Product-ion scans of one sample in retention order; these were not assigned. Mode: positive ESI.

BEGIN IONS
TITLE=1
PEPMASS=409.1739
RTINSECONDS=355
93.012 165
107.082 181
122.967 169
123.035 201
165.168 189
173.077 169
195.980 165
209.073 218
244.980 173
246.956 201
258.047 177
279.158 250
279.933 173
283.193 165
287.159 189
297.095 173
319.941 185
331.141 161
353.217 185
378.186 185
388.183 165
409.174 999
END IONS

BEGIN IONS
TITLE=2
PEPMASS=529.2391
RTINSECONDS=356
107.974 55
123.040 68
176.009 58
181.083 60
215.116 73
245.155 60
263.075 63
305.073 56
308.143 56
323.138 60
324.220 60
347.194 56
354.899 55
391.968 63
397.159 59
423.198 82
435.481 56
437.191 999
437.261 100
438.195 474
439.199 119
504.137 62
END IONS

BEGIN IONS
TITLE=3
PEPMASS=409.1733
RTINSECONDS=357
115.041 102
181.038 109
189.029 102
194.131 98
199.062 85
228.937 94
248.943 122
258.050 96
261.869 122
286.939 105
292.049 107
293.081 92
324.287 94
329.317 92
343.090 89
344.226 107
344.315 87
366.868 102
393.135 111
406.290 109
407.229 92
409.171 999
END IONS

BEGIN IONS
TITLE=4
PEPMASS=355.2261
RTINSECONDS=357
99.055 494
106.085 539
109.098 815
117.069 999
130.999 620
132.082 632
133.098 781
134.092 528
135.076 517
140.072 528
154.033 655
159.121 517
169.944 539
171.119 517
173.131 528
174.031 620
187.146 494
205.009 494
234.869 539
263.013 505
279.091 539
316.085 528
END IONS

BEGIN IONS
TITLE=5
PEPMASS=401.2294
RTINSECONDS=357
95.087 598
123.115 450
149.137 607
173.090 548
173.139 901
181.019 441
211.150 500
229.187 500
234.875 441
250.053 588
253.194 470
267.203 519
270.051 431
286.009 441
286.198 470
301.129 470
308.915 460
321.869 519
331.130 764
338.336 999
339.341 637
340.903 588
END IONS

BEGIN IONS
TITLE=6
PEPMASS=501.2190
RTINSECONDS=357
46.040 85
165.086 100
219.078 81
221.115 87
232.954 79
239.115 116
243.127 102
289.094 146
318.940 89
321.965 94
323.184 83
351.009 96
367.059 107
371.799 85
372.417 109
409.173 999
410.177 238
416.162 94
437.227 89
463.188 142
463.248 102
498.334 81
END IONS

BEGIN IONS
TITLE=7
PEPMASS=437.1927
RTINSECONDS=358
132.100 19
157.064 20
159.116 21
193.178 19
197.118 21
213.147 20
216.013 18
237.113 20
239.944 19
264.833 21
284.087 22
285.101 18
286.080 20
303.117 110
304.128 18
325.920 22
327.227 21
331.110 19
337.143 23
350.226 20
375.912 20
437.193 999
END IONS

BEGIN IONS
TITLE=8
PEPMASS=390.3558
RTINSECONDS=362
102.090 113
113.060 70
121.022 64
132.102 131
133.118 70
149.016 77
153.912 67
156.917 70
176.131 84
185.031 70
199.029 64
233.121 71
258.268 75
266.284 104
284.293 999
285.295 267
294.060 77
328.319 583
372.346 140
373.347 79
386.057 81
390.357 618
END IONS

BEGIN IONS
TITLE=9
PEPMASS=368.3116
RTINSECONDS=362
91.051 234
95.087 190
116.025 225
121.103 203
133.090 212
136.997 195
142.942 225
149.130 203
199.004 225
200.926 225
211.205 212
216.956 195
219.998 230
237.122 208
246.953 203
268.259 999
279.111 217
286.882 203
288.925 199
307.169 270
311.858 199
368.310 999
END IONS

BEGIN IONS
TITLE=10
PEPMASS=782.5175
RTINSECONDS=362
123.037 38
268.269 31
289.152 32
318.845 40
361.941 35
368.170 28
368.313 999
368.378 41
369.171 30
369.314 280
370.322 84
370.818 30
371.330 41
395.187 38
415.209 64
428.874 27
434.373 38
437.192 360
438.196 62
441.182 27
460.191 38
614.338 33
END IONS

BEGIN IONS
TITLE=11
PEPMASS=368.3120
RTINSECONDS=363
124.044 208
149.014 208
151.071 319
151.147 251
162.009 343
162.085 215
164.917 276
173.130 257
179.064 276
200.962 208
201.954 300
202.886 239
213.162 239
227.119 294
258.277 245
260.932 215
263.081 257
268.262 999
268.299 257
273.013 221
339.113 282
368.313 264
END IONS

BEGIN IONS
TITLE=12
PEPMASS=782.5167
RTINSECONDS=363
107.966 152
123.038 187
139.040 272
172.055 202
298.132 163
321.077 155
330.304 167
339.905 171
367.174 206
368.309 999
368.371 159
369.176 183
369.308 412
371.139 171
371.174 159
371.320 194
437.190 424
438.194 241
453.165 152
454.178 159
595.603 171
628.802 152
END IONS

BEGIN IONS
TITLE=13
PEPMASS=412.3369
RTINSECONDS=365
99.047 157
105.073 114
107.083 142
111.050 125
119.085 999
135.049 85
135.085 188
197.077 103
227.032 114
244.909 138
256.942 85
278.135 96
278.975 96
309.227 96
323.264 114
331.152 90
336.892 92
352.230 116
371.255 90
405.256 94
410.329 87
412.335 214
END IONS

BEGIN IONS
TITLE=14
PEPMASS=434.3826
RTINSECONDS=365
112.072 260
119.081 548
121.091 432
135.079 409
144.022 265
176.125 316
191.148 251
217.989 246
250.945 232
284.295 901
301.167 246
303.117 827
314.987 325
328.318 999
329.320 325
342.339 242
372.345 339
373.194 232
373.356 367
430.185 274
432.306 302
434.380 358
END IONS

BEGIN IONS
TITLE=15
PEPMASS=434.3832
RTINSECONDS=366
119.096 530
120.084 518
135.079 626
159.076 505
163.067 530
166.060 541
193.082 698
228.971 626
262.969 518
267.924 554
283.243 566
284.293 638
303.127 626
304.125 530
327.224 566
328.324 999
328.986 530
338.231 518
343.950 662
346.161 541
378.314 554
431.305 566
END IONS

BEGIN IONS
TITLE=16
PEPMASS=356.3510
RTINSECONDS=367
68.969 167
96.043 114
106.091 149
107.093 131
131.000 200
140.983 131
160.127 96
165.025 99
171.063 89
185.134 104
186.040 99
194.954 106
212.968 91
221.930 119
230.918 119
247.091 106
258.940 144
318.924 149
338.333 190
339.344 106
354.323 91
356.350 999
END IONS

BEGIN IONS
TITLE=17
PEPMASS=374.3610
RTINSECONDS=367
130.995 160
139.097 150
148.885 181
149.006 194
189.030 184
196.011 150
203.110 174
206.937 157
212.213 160
247.955 181
252.900 143
272.918 177
279.341 150
284.269 164
312.325 999
313.213 167
313.324 382
317.138 201
318.196 177
331.131 153
356.368 188
374.359 839
END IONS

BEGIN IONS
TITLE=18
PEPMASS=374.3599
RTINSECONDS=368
98.973 171
123.040 145
130.998 171
135.079 156
136.071 171
165.089 164
192.032 160
234.893 156
240.916 164
245.956 214
255.105 178
264.090 145
268.302 200
271.152 182
285.105 164
311.306 142
312.323 999
312.374 142
313.323 200
315.195 193
330.341 164
374.362 814
END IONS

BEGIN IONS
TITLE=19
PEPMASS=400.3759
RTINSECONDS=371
102.088 269
119.083 236
121.061 302
129.093 241
145.067 258
149.098 329
149.132 230
159.115 302
171.060 230
198.182 285
210.962 225
254.949 291
276.907 247
293.296 230
336.322 269
338.339 834
339.175 291
340.346 230
341.367 302
352.921 247
382.368 692
400.375 999
END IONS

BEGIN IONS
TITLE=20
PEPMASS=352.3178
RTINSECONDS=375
59.001 479
109.102 418
123.122 571
125.093 489
131.001 449
138.056 510
140.047 449
140.145 479
150.106 438
151.141 469
166.974 438
169.012 418
186.007 560
194.912 438
197.088 449
216.910 418
223.049 999
242.272 449
276.967 510
293.184 438
294.012 449
317.276 438
END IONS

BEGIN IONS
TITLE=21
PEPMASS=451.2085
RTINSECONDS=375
124.049 107
127.064 102
157.099 102
176.060 102
193.054 98
193.119 116
205.157 123
209.082 120
251.955 136
272.169 109
284.877 116
291.170 98
301.140 102
311.113 104
313.206 114
315.895 111
335.950 107
337.137 114
339.176 143
449.270 154
449.303 173
451.213 999
END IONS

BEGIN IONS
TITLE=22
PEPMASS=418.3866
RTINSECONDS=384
103.059 303
119.083 715
128.959 297
133.067 266
133.168 297
134.102 272
135.074 266
151.149 260
187.203 254
215.127 297
222.956 339
223.069 285
232.920 266
273.150 254
312.324 460
321.140 303
341.940 260
356.347 999
359.166 303
363.259 309
367.375 303
415.232 260
END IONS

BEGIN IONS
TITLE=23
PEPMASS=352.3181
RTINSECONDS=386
106.084 787
130.993 537
137.057 674
139.073 612
150.138 612
168.975 612
170.991 512
199.141 624
215.104 524
215.224 500
231.940 562
245.129 575
249.185 549
253.958 724
256.224 500
275.059 512
287.054 624
294.307 624
294.835 524
310.302 549
311.309 624
336.320 999
END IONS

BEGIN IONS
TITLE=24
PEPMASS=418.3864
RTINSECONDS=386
119.085 543
120.991 295
132.109 422
149.132 282
167.140 315
215.951 362
249.068 342
279.141 302
280.932 369
293.132 329
299.160 302
310.856 302
312.327 329
313.335 322
333.168 349
337.169 309
343.953 288
356.346 999
357.201 282
363.396 342
373.278 335
418.382 637
END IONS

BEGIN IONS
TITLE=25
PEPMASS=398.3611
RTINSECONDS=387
118.116 159
122.923 171
140.912 159
141.016 195
146.107 163
180.915 175
222.988 179
235.131 211
258.108 191
263.828 163
286.320 195
289.152 231
296.166 171
299.112 179
336.323 704
336.374 175
337.324 239
338.339 999
339.342 350
350.276 159
396.341 684
398.362 549
END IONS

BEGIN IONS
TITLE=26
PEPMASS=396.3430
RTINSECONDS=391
93.068 81
95.091 114
111.985 79
119.087 89
123.082 77
151.064 77
155.068 93
209.077 87
214.953 85
230.990 77
239.045 83
247.789 128
255.210 87
262.972 81
296.296 83
319.204 106
319.318 128
321.127 104
336.317 79
338.341 203
338.384 89
396.342 999
END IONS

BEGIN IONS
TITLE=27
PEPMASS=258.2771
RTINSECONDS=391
96.995 359
100.029 388
112.988 280
131.005 690
133.099 323
137.914 266
145.087 295
145.958 395
149.016 388
151.115 374
162.103 244
171.101 999
180.094 259
185.093 251
188.994 345
198.931 295
203.096 273
212.143 273
236.957 266
255.801 288
256.201 582
256.266 302
END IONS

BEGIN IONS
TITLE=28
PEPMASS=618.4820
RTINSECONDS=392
130.997 244
133.983 233
177.080 261
185.064 244
258.185 266
262.256 289
277.136 239
286.299 216
289.162 255
307.180 228
317.117 222
323.142 250
351.200 278
352.315 999
353.319 350
363.169 233
396.357 566
430.925 244
469.873 233
474.211 272
491.102 216
541.299 233
END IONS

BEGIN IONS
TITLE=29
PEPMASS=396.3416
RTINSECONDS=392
121.094 169
123.066 223
131.007 162
135.116 147
183.071 208
187.149 172
215.189 198
224.133 162
235.098 172
246.007 208
250.179 155
253.201 183
261.139 198
266.918 140
268.977 140
284.880 140
307.096 176
312.322 165
338.338 190
361.173 212
362.199 147
396.343 999
END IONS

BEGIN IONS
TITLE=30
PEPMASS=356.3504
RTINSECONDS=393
93.070 64
95.087 58
106.084 299
107.085 76
115.043 56
116.049 52
231.929 71
244.946 67
247.041 70
247.132 62
294.306 65
295.143 52
296.292 79
312.294 70
312.354 61
316.168 59
328.099 53
338.339 144
339.340 65
340.355 96
354.412 52
356.351 999
END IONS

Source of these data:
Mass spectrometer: maXis
Sample: setting: coral reef ARMS plate; material: filtrate of organisms from ARMS plate
Data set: Indonesian Coral Reef ARMS
